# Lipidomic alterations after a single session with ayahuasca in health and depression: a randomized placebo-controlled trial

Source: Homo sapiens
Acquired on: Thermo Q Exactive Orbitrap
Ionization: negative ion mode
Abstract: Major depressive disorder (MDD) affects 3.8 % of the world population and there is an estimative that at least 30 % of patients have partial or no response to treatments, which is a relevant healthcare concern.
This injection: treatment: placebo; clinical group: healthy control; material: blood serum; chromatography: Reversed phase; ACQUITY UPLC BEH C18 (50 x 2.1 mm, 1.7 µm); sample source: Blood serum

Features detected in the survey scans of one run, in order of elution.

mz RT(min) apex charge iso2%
154.015 1.13 1.0e5 - -
226.075 1.13 1.0e5 - -
313.120 1.13 1.0e5 - -
401.218 1.13 8.2e4 - -
234.929 1.13 7.9e4 - -
313.165 1.13 7.4e4 - -
141.062 1.14 2.1e5 - -
125.900 1.14 1.4e5 - -
233.978 1.14 1.3e5 - -
146.972 1.14 1.3e5 - -
147.045 1.14 1.1e5 - -
280.078 1.14 1.1e5 - -
215.065 1.14 1.0e5 - -
491.229 1.14 9.0e4 - -
391.286 1.14 8.7e4 - -
142.012 1.14 8.5e4 - -
198.075 1.15 4.4e5 - -
246.075 1.15 3.3e5 - -
519.223 1.15 1.1e5 - -
212.065 1.15 1.1e5 - -
188.046 1.15 9.9e4 - -
128.072 1.15 7.2e4 - -
270.899 1.16 8.0e4 - -
170.043 1.18 2.1e5 - -
131.083 1.18 9.7e4 - -
253.144 1.18 7.1e4 - -
114.056 1.19 4.2e5 - -
275.026 1.19 2.3e5 - -
196.059 1.19 2.1e5 - -
146.972 1.19 1.3e5 - -
295.228 1.19 1.1e5 - -
174.088 1.19 9.8e4 - -
172.965 1.19 8.9e4 - -
407.187 1.19 8.8e4 - -
327.181 1.19 7.8e4 - -
219.106 1.20 4.1e5 - -
278.001 1.20 3.1e5 - -
197.155 1.20 1.7e5 - -
127.051 1.20 1.4e5 - -
835.391 1.20 1.1e5 - -
307.993 1.21 2.2e5 - -
259.155 1.21 7.4e4 - -
230.039 1.22 4.0e5 - -
227.065 1.22 2.9e5 - -
203.021 1.22 1.6e5 - -
410.162 1.22 9.0e4 - -
436.858 1.22 7.4e4 - -
445.187 1.24 3.2e5 1 -
186.038 1.24 9.1e4 - -
477.250 1.24 8.0e4 - -
189.013 1.25 1.6e5 - -
433.955 1.25 1.2e5 - -
104.035 1.25 7.4e4 - -
364.929 1.25 7.3e4 - -
719.344 1.26 3.3e5 1 14
722.319 1.26 2.1e5 1 -
695.299 1.26 1.1e5 1 -
616.823 1.26 7.4e4 - -
300.912 1.27 7.8e4 - -
171.066 1.27 7.2e4 - -
314.873 1.29 8.7e4 - -
172.950 1.29 8.5e4 - -
758.047 1.30 2.0e5 1 -
755.072 1.30 8.6e4 - -
172.965 1.30 8.4e4 - -
343.228 1.31 1.1e5 - -
125.900 1.31 1.1e5 - -
200.054 1.31 1.0e5 - -
203.028 1.32 2.1e5 - -
118.051 1.32 1.6e5 - -
223.170 1.32 1.0e5 - -
319.228 1.34 2.0e5 - -
190.895 1.34 1.2e5 - -
736.138 1.34 9.7e4 - -
211.931 1.34 7.2e4 - -
330.902 1.35 2.1e5 - -
320.997 1.36 2.8e5 - -
412.905 1.36 1.9e5 - -
467.313 1.36 1.2e5 - -
270.935 1.37 1.8e5 - -
761.354 1.37 1.1e5 - -
494.908 1.37 9.1e4 - -
434.887 1.37 8.7e4 - -
374.920 1.37 8.1e4 - -
121.944 1.38 3.6e5 - -
142.975 1.38 1.4e5 - -
162.940 1.38 1.1e5 - -
172.966 1.38 9.1e4 - -
238.994 1.40 2.0e5 - -
403.000 1.40 1.3e5 - -
176.984 1.40 9.1e4 - -
158.989 1.41 3.2e5 - -
271.228 1.41 9.4e4 - -
408.879 1.41 8.9e4 - -
176.010 1.41 7.2e4 - -
533.276 1.42 2.4e5 1 -
334.993 1.42 1.0e5 - -
141.011 1.43 3.5e5 - -
200.174 1.43 1.4e5 - -
352.938 1.43 1.3e5 - -
